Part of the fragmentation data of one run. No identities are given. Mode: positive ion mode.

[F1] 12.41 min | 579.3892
[155.0753,110],[158.0329,122],[187.9163,108],[195.1353,110],[208.9601,106],[221.0593,115],[221.9763,94],[238.0718,117],[264.8845,115],[285.0996,105],[293.1309,119],[327.2437,126],[328.2542,124],[338.8947,106],[343.1090,98],[373.2552,230],[444.1765,101],[446.2276,110],[494.2933,103],[547.2977,106],[553.4587,131],[579.3920,1000]

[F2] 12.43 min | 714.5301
[90.9884,161],[115.0823,126],[244.1799,203],[255.1729,129],[273.7136,140],[278.9548,132],[373.2558,213],[380.2718,160],[409.2881,168],[429.3676,131],[435.9922,147],[438.3212,240],[483.6883,127],[496.3643,203],[496.3775,155],[512.3540,124],[516.3797,173],[554.8990,148],[583.4352,181],[711.0318,206],[711.4791,221],[714.5328,1000]

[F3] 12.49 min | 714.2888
[186.0826,157],[244.1851,163],[267.2021,157],[322.2448,218],[352.0598,161],[374.2656,170],[389.2858,167],[409.3049,207],[411.3113,155],[436.0201,157],[499.3822,163],[525.9001,172],[648.5003,163],[670.5115,419],[706.2827,176],[710.5316,222],[710.7863,379],[711.0379,297],[711.4854,214],[712.5387,225],[712.7431,210],[714.2896,1000]

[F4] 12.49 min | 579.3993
[90.9766,78],[111.0592,74],[149.0773,92],[160.0470,78],[166.1759,74],[174.0292,90],[177.0606,76],[221.1468,73],[228.1189,92],[233.0971,87],[244.0526,76],[271.1782,71],[311.1530,77],[326.2352,92],[327.2599,126],[342.2477,113],[373.2932,90],[374.2704,121],[539.7225,81],[572.5746,84],[577.4073,87],[579.4025,1000]

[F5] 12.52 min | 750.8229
[173.1169,136],[176.1539,146],[183.1267,142],[389.2854,147],[396.9752,138],[416.3160,144],[435.3564,166],[440.3775,162],[460.3371,140],[467.3435,171],[496.3869,162],[670.5259,147],[671.0279,171],[699.5455,136],[700.0428,162],[714.5312,230],[715.2989,160],[732.3297,142],[736.0727,136],[737.5899,168],[737.7357,144],[750.8230,1000]

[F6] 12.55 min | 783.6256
[99.0928,108],[175.0630,145],[216.1781,109],[228.8366,112],[380.2881,144],[398.9966,102],[409.8320,186],[438.3269,150],[438.8387,111],[447.3492,105],[448.3377,111],[487.3920,114],[496.3764,201],[497.3926,214],[518.3728,111],[525.4056,202],[554.4394,120],[570.7726,121],[751.0780,120],[773.4064,118],[774.5975,120],[783.6259,1000]

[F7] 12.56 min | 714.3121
[173.1227,261],[206.1630,206],[313.2365,138],[373.2670,166],[377.9572,132],[400.3087,187],[409.8146,129],[438.3274,155],[454.6790,148],[460.6759,190],[484.0321,137],[487.7000,137],[496.3946,174],[496.8949,200],[533.9830,134],[604.4733,130],[641.5214,143],[670.5312,142],[710.8102,216],[711.0536,248],[711.5889,143],[714.3137,1000]

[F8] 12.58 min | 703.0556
[258.1903,630],[315.7789,575],[351.7593,541],[439.3586,623],[469.2624,637],[474.0635,582],[478.0846,589],[487.3785,562],[493.7554,569],[496.3894,562],[512.8931,562],[546.0964,575],[554.4460,657],[555.4415,842],[612.4832,993],[642.5034,788],[679.5504,555],[700.0687,603],[700.2847,952],[700.5545,774],[701.2535,569],[703.0582,1000]

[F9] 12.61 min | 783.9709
[109.0873,71],[175.1425,86],[215.1777,71],[315.2366,82],[373.2700,83],[409.3195,72],[416.3306,72],[438.3396,85],[447.3441,99],[467.3621,135],[485.3475,82],[496.3929,130],[524.9053,74],[525.3955,76],[641.5208,111],[645.5212,71],[679.5596,94],[740.5668,76],[751.3605,77],[759.2070,73],[765.6076,109],[783.9686,1000]

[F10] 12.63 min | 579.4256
[140.0843,94],[158.9841,88],[175.0557,91],[197.1218,106],[216.1236,94],[251.1610,86],[309.1567,86],[315.2228,80],[327.2699,223],[328.2631,77],[355.1552,84],[366.1644,81],[373.2791,75],[426.2184,80],[434.9516,83],[439.0369,103],[442.2419,78],[443.3086,89],[444.1252,95],[445.3243,77],[576.3775,80],[579.4279,1000]

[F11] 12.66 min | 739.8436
[186.1476,272],[215.1768,213],[267.2027,171],[327.2720,169],[435.3356,161],[467.8710,232],[468.7044,159],[474.3770,159],[525.0645,167],[526.0717,167],[553.4241,187],[554.9456,244],[571.4601,177],[583.4655,189],[612.9690,173],[641.7437,175],[673.8490,165],[736.3325,319],[736.8390,185],[737.5840,183],[738.2536,165],[739.8433,1000]

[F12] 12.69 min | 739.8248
[221.1627,219],[233.2058,226],[255.1817,293],[357.9283,221],[389.3022,224],[409.3114,270],[447.3489,221],[454.6820,224],[467.3597,404],[533.7632,208],[534.4019,208],[554.9431,231],[612.4808,383],[633.4280,213],[703.0416,247],[712.4750,206],[724.3737,229],[736.5435,206],[736.8242,422],[737.0617,219],[737.3100,219],[739.8246,1000]

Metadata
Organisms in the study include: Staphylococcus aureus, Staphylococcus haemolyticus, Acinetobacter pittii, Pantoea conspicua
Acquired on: maXis
Extract: 50% methanol
Method: C18 reversed phase, positive mode, maXis Impact
Material: bacterial isolate extract
Dataset: Metabolome vs Metagenome Project
